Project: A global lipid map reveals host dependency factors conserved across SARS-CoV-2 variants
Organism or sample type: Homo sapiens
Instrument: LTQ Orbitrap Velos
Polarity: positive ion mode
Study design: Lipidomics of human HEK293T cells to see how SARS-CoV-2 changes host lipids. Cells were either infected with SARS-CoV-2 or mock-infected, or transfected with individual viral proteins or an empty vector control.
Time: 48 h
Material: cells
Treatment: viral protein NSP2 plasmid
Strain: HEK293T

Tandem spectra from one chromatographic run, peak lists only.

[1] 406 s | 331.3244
268.2650 0.119
269.2686 0.295
270.2715 1.000
331.3265 0.330

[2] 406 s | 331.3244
268.2700 0.200
269.2505 0.832
270.2479 1.000

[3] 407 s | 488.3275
183.1422 0.013
198.1800 0.018
228.2495 0.016
251.1396 0.046
277.2639 0.019
278.2631 0.015
292.2410 0.013
293.3068 0.034
298.3554 0.017
317.1325 0.016
319.1808 0.018
326.2704 0.016
350.3787 0.024
352.9319 0.041
359.2326 0.041
361.2729 0.019
367.3221 0.013
371.3357 0.048
387.2503 0.012
391.3875 0.049
393.1719 0.016
397.3671 0.028
399.4161 0.023
408.4625 0.138
425.2841 0.029
428.2220 0.061
429.1905 0.033
430.3185 0.038
433.3262 0.032
435.4002 0.019
453.2951 0.015
456.4491 0.014
469.4048 0.032
470.4771 0.225
471.3434 1.000
472.4155 0.016

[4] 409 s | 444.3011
133.0026 0.027
148.9538 0.022
177.1346 0.053
183.1556 0.041
190.0893 0.021
204.1009 0.021
218.9389 0.095
219.8333 0.041
268.9319 0.051
295.3528 0.026
298.3029 0.030
303.2912 0.047
304.1519 0.055
315.1140 0.052
318.2952 0.041
345.2437 0.020
352.7939 0.039
354.3496 0.053
359.9829 0.059
362.1624 0.064
363.0264 0.128
365.7675 0.070
376.4429 0.084
384.2820 0.090
385.3872 0.125
386.2866 0.250
387.4055 0.084
389.2680 0.036
391.2970 0.050
396.3428 0.100
408.4972 0.153
426.2628 0.403
427.3132 1.000
428.1225 0.049
429.1709 0.096
433.1170 0.089

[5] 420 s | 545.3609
123.0420 0.120
178.1560 0.078
184.1706 0.092
186.0020 0.172
235.1362 0.130
243.1638 0.112
244.9610 0.080
272.7251 0.195
278.0511 0.164
295.1765 0.123
328.3401 0.152
335.2510 0.176
337.2932 0.174
342.3802 0.095
345.3210 0.158
360.2737 0.093
378.3634 0.087
387.1567 0.097
394.2851 0.100
401.2048 0.256
402.1560 0.190
431.2935 0.227
441.1971 0.118
458.0930 0.081
461.0170 0.172
474.2791 0.128
485.1791 0.109
487.1746 0.816
489.4867 0.321
502.0179 0.093
506.9520 0.177
509.3334 0.130
510.1532 0.255
527.2404 1.000
528.2949 0.740
530.0897 0.141

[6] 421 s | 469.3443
100.9020 0.440
112.1215 0.511
194.0778 0.517
220.1118 0.498
227.8161 0.514
261.1470 0.549
281.1882 0.543
354.9463 1.000
412.7104 0.554

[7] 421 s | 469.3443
117.0404 0.224
157.1207 0.020
197.0222 0.022
202.0928 0.044
213.0623 0.037
235.1160 0.028
238.1942 0.030
261.1194 0.038
265.0927 0.022
274.3437 0.030
284.3364 0.027
297.3406 0.035
305.2880 0.083
327.2523 0.029
328.2639 0.033
329.3396 0.050
331.1748 0.043
337.3313 0.034
341.2113 0.041
345.2090 0.066
357.2946 0.017
365.3302 0.028
367.0762 0.031
369.2729 0.047
370.4422 0.045
386.1311 0.055
387.1919 0.112
389.7635 0.022
396.4159 0.043
408.2740 0.046
411.2773 1.000
412.3019 0.060
425.0141 0.034
433.3658 0.091
451.3520 0.203
452.4386 0.400

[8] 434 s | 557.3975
415.3246 0.012
416.3740 0.104
418.4532 0.125
419.3721 1.000
499.2967 0.021
540.4041 0.015

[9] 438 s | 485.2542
132.9874 0.116
165.0296 0.036
177.1050 0.075
209.1922 0.045
221.1275 0.027
235.1946 0.019
267.1877 0.013
271.1278 0.064
285.3266 0.012
291.1734 0.271
295.2039 0.015
298.1680 0.012
311.1495 0.042
315.1897 0.030
335.3222 0.048
337.3761 0.038
341.1412 0.015
345.1933 0.012
359.2022 1.000
365.4226 0.031
369.0141 0.035
397.2756 0.040
398.3123 0.018
403.1670 0.069
404.1329 0.025
425.4488 0.051
426.5194 0.022
427.3414 0.071
441.3526 0.048
443.2989 0.016
449.3174 0.025
453.1086 0.024
467.3837 0.050
468.4270 0.064
476.2734 0.042
476.9877 0.014

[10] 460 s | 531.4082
104.1076 0.036
105.1114 0.013
125.0007 0.014
184.0540 0.027
184.0744 1.000
185.0780 0.358
186.0788 0.265
513.3957 0.019
531.4086 0.024

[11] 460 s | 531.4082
124.9622 0.020
184.0212 1.000
185.0282 0.339
186.0046 0.140
472.2933 0.012
511.4721 0.030
512.3820 0.645
513.3671 0.473

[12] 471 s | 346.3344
79.1128 0.033
81.0787 0.111
85.0831 0.043
95.1128 0.112
96.0690 0.071
97.1169 0.079
98.1266 0.039
101.1017 0.042
107.1275 0.042
110.0720 0.031
111.0562 0.066
113.0891 0.028
123.1545 0.026
127.1347 0.052
128.1403 0.023
135.1105 0.191
136.1729 0.055
144.1028 0.028
149.1234 0.147
153.0996 0.046
157.1153 0.179
158.1682 0.073
163.1888 0.030
172.2251 0.142
173.1609 0.095
182.2218 0.036
184.2322 0.028
212.2582 0.032
253.2949 0.100
270.2299 0.032
271.2735 0.119
272.3118 1.000
286.2239 0.147
310.2482 0.027
328.3529 0.235
329.1223 0.034

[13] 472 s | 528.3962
99.9384 0.019
104.1076 0.356
105.1136 0.017
158.8394 0.017
160.1472 0.019
181.8388 0.018
184.0743 1.000
191.2344 0.018
206.9558 0.019
209.0082 0.021
218.9712 0.020
224.9750 0.019
225.2313 0.019
248.1741 0.018
296.8126 0.025
320.0781 0.021
341.1332 0.019
357.8123 0.032
410.2271 0.021
437.2970 0.020
446.7753 0.022
452.7135 0.021
470.0070 0.020
494.7643 0.022
502.8145 0.021
511.3937 0.187
522.1547 0.022

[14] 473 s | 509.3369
120.9667 0.474
145.9986 0.051
164.0092 0.658
195.0041 0.040
272.2963 0.011
346.2550 0.014
346.3350 1.000
368.3171 0.120
386.3281 0.013
448.2857 0.014
466.1705 0.011
466.2944 0.841
509.3326 0.112

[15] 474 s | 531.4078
104.1076 0.433
105.1108 0.101
167.9805 0.016
184.0744 1.000
184.1046 0.015
185.0780 0.271
186.0788 0.076
258.1114 0.020
347.3381 0.020
512.3947 0.104
513.3980 0.029
531.4006 0.084

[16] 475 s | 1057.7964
104.1077 0.530
184.0501 0.010
184.0745 0.716
258.1118 0.023
346.3356 0.019
511.3921 0.146
528.3967 0.018
529.4028 1.000
530.4060 0.029

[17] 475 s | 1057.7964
511.3760 0.255
528.6304 0.077
529.6453 1.000
530.5005 0.013
543.3812 0.095
631.8729 0.047
632.7093 0.622
633.4042 0.011
998.7018 0.016

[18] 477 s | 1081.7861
99.8637 0.013
104.1076 1.000
105.1109 0.154
106.1130 0.015
146.9827 0.047
492.3104 0.624
493.3139 0.770
494.3164 0.423
551.3847 0.224
552.3882 0.357
553.3910 0.253
553.4673 0.010
670.0176 0.013

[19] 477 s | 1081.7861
492.2902 0.198
493.3079 0.225
494.3184 0.078
543.4284 0.039
544.3710 0.055
545.3881 0.035
551.3306 0.737
552.3735 1.000
553.3353 0.604
632.3951 0.025
633.4805 0.053
634.5372 0.043

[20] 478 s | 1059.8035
104.1076 0.819
105.1108 0.130
125.0002 0.015
184.0744 1.000
185.0781 0.169
186.0792 0.053
258.1123 0.038
259.1166 0.013
346.3345 0.010
492.3107 0.051
511.3912 0.079
512.3956 0.109
513.3965 0.067
528.3970 0.012
529.4023 0.521
530.4056 0.746
531.4088 0.494
551.3798 0.015
785.6118 0.011

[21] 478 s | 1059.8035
492.3733 0.012
511.4630 0.112
512.4435 0.136
513.4574 0.095
529.4311 0.771
530.4626 1.000
531.4333 0.575
543.4437 0.043
544.4561 0.077
545.4706 0.043
551.4316 0.072
632.5319 0.158
633.5435 0.230
634.5544 0.168
1000.8964 0.018

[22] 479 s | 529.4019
104.1076 0.437
105.1108 0.038
184.0459 0.012
184.0745 1.000
184.0985 0.013
185.0781 0.100
258.1116 0.024
346.3359 0.017
347.3389 0.011
511.3918 0.065
512.3950 0.041
529.4031 0.120

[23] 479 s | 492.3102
146.9826 0.195
176.9935 0.007
346.3350 0.115
368.3154 0.009
448.2849 0.018
492.3102 1.000

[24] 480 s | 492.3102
146.8975 1.000
157.1741 0.016
164.9010 0.016
182.1136 0.012
186.1658 0.012
193.2395 0.012
260.9919 0.012
264.2779 0.012
307.3228 0.105
345.3852 0.069
346.3018 0.795
347.3366 0.047
368.4397 0.280
369.4092 0.016
392.8868 0.011
431.2585 0.019
432.3604 0.018
436.2545 0.011
447.4578 0.017
448.2988 0.285
449.2865 0.015
454.8035 0.011
457.3309 0.016
474.2834 0.081
482.7191 0.025

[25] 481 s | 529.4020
104.1076 0.563
184.0503 0.016
184.0745 1.000
184.1030 0.013
258.1117 0.029
346.3354 0.031
511.3921 0.098
529.4026 0.289

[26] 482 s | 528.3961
184.0219 0.389
509.5515 0.050
510.3902 1.000
511.3753 0.292

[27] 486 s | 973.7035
346.2633 0.141
426.3124 0.015
469.2770 0.234
486.4518 0.051
487.2915 1.000
488.3666 0.046
912.5951 0.127

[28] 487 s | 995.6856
256.1907 0.013
368.4336 0.027
448.3521 0.068
466.3273 0.185
487.3777 0.018
509.2987 1.000
510.2011 0.039
571.2300 0.037
607.2682 0.012
650.4070 0.018
773.4146 0.016
811.8154 0.011
847.8060 0.010
873.6066 0.344
891.5135 0.039
922.6119 0.014
934.5871 0.606
935.4565 0.050
952.6852 0.026
965.7716 0.013
977.4712 0.039
995.6787 0.020

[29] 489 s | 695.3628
184.1716 1.000
185.1999 0.337
217.2477 0.208
271.1335 0.262
305.8667 0.192
363.0917 0.128
383.2921 0.187
423.1878 0.203
429.0867 0.262
481.4171 0.100
495.2824 0.090
505.5603 0.299
506.4478 0.474
513.3256 0.273
531.4136 0.740
543.3506 0.091
551.5901 0.323
570.9745 0.229
595.4286 0.200
613.2715 0.739
618.4673 0.101
619.9304 0.105
621.3298 0.327
621.9968 0.095
633.1047 0.648
634.4089 0.207
635.5620 0.623
636.7675 0.252
639.5811 0.313
640.8405 0.115
647.3313 0.089
652.5204 0.194
670.2275 0.496
676.4500 0.213
677.5604 0.427
678.5676 0.221

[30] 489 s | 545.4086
104.1082 0.045
126.0550 0.044
133.9262 0.039
139.8335 0.037
149.0612 0.036
155.8007 0.047
178.8664 0.039
188.9342 0.039
209.0585 0.037
215.0025 0.037
267.8343 0.046
272.3008 0.070
315.3423 0.049
346.3354 1.000
351.0964 0.039
455.3004 0.043
486.2733 0.148
499.3113 0.045

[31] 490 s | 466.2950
120.9199 0.046
176.9889 0.014
194.9602 0.042
346.3695 0.612
367.3420 0.015
368.3241 0.228
386.4365 0.057
447.3402 0.044
448.3139 1.000
449.3300 0.073

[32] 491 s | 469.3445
149.1330 0.063
155.0111 0.771
161.8564 0.057
167.8961 0.036
236.1829 0.034
254.2880 0.103
272.2982 0.329
315.3389 0.371
346.3344 0.119
379.3878 0.055
391.2725 0.037
408.3859 0.038
413.0580 0.147
426.3040 0.067
428.1921 0.039
451.7809 0.038
469.3432 1.000

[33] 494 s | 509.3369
184.0525 0.010
386.3800 0.013
447.2950 0.020
448.2590 0.926
465.3773 0.029
466.2605 1.000
491.2335 0.153

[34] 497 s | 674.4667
248.2772 0.012
379.2911 0.041
415.2643 0.011
433.1818 0.011
461.4491 0.011
489.2107 0.061
526.7549 0.018
527.4379 0.156
531.4727 0.032
543.2800 0.048
545.1582 1.000
545.9726 0.028
583.4593 0.140
584.1474 0.010
589.1474 0.028
589.8668 0.013
599.3591 0.091
600.6962 0.359
601.4410 0.454
603.2692 0.013
613.9738 0.019
615.4520 0.046
616.4376 0.015
630.3816 0.011
638.8331 0.015
639.5079 0.290
655.7212 0.078
656.6299 0.146
657.3904 0.308
658.4327 0.020

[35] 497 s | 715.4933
134.0324 0.172
291.0881 0.278
311.3794 0.745
373.1918 0.233
377.3239 0.223
385.0646 0.226
425.2534 0.217
437.2639 0.409
459.1381 0.314
513.3102 0.290
525.9104 0.251
533.2629 0.332
541.4265 0.256
545.6031 0.198
547.5863 0.161
551.1191 0.209
559.4598 0.386
567.4680 0.175
573.4701 0.159
612.4319 0.223
630.8106 0.637
633.1451 0.658
634.9706 0.254
654.3461 0.315
655.6384 0.392
657.3219 0.688
658.2217 0.170
659.9722 0.296
666.2109 0.228
667.4055 0.191
679.5222 0.222
681.3709 0.336
684.1882 0.252
696.6367 0.334
697.3873 0.215
698.5591 1.000

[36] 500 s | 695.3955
185.2069 0.135
308.3760 0.214
357.1422 0.115
384.4207 0.108
403.1949 0.152
428.2573 0.105
431.2366 0.146
435.3129 0.133
439.3206 0.250
471.3167 0.153
489.4709 0.102
493.4651 0.157
506.4561 0.133
531.6206 0.207
551.6051 0.292
552.4921 0.147
571.5399 0.199
573.2264 0.107
579.3732 0.315
589.4991 0.317
610.2587 0.107
613.2801 1.000
619.5105 0.124
621.4782 0.115
635.2148 0.321
636.1230 0.206
637.3410 0.426
638.3485 0.099
639.3787 0.329
650.4784 0.194
651.5447 0.223
660.2566 0.173
665.4319 0.199
676.6717 0.246
677.5224 0.384
678.4419 0.180

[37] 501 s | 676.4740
177.1681 0.032
184.0556 1.000
265.3134 0.039
307.2451 0.040
335.3646 0.057
375.4081 0.041
398.9389 0.056
472.2555 0.030
502.4232 0.036
529.3990 0.074
531.4606 0.128
535.4467 0.112
545.5727 0.045
546.2557 0.173
547.3762 0.274
560.1564 0.061
564.1731 0.041
573.1523 0.029
591.2753 0.047
593.9402 0.041
595.3167 0.033
601.9069 0.096
603.4071 0.172
604.0790 0.037
614.2134 0.035
614.9899 0.038
616.4194 0.041
618.3090 0.085
618.9933 0.040
619.6009 0.029
632.6125 0.028
641.6347 0.088
657.6650 0.136
658.7850 0.201
659.6315 0.159
660.7101 0.049

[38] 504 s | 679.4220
236.2126 0.018
291.2757 0.037
323.3335 0.021
336.3979 0.020
401.3629 0.224
402.1925 0.023
406.8376 0.020
473.2967 0.019
491.3612 0.026
505.3648 0.018
536.4699 0.021
547.4147 0.025
563.3047 0.032
574.4508 0.032
594.6411 0.024
597.2812 0.025
618.3300 0.032
619.3583 0.023
621.5062 0.028
623.5251 0.020
637.5067 0.024
660.8035 0.080
661.6147 0.560
662.4914 1.000
663.4881 0.021

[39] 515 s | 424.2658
105.0548 0.104
147.1360 0.013
225.1460 0.336
300.2752 0.020
301.1858 1.000
329.2424 0.082
407.3546 0.017

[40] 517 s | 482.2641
104.1076 0.198
132.9193 0.016
152.8725 0.014
167.9809 0.435
184.0746 0.028
256.7446 0.016
288.1243 0.016
313.7714 0.017
399.4921 0.018
421.2114 1.000
439.2246 0.055
446.4841 0.017
482.2659 0.747
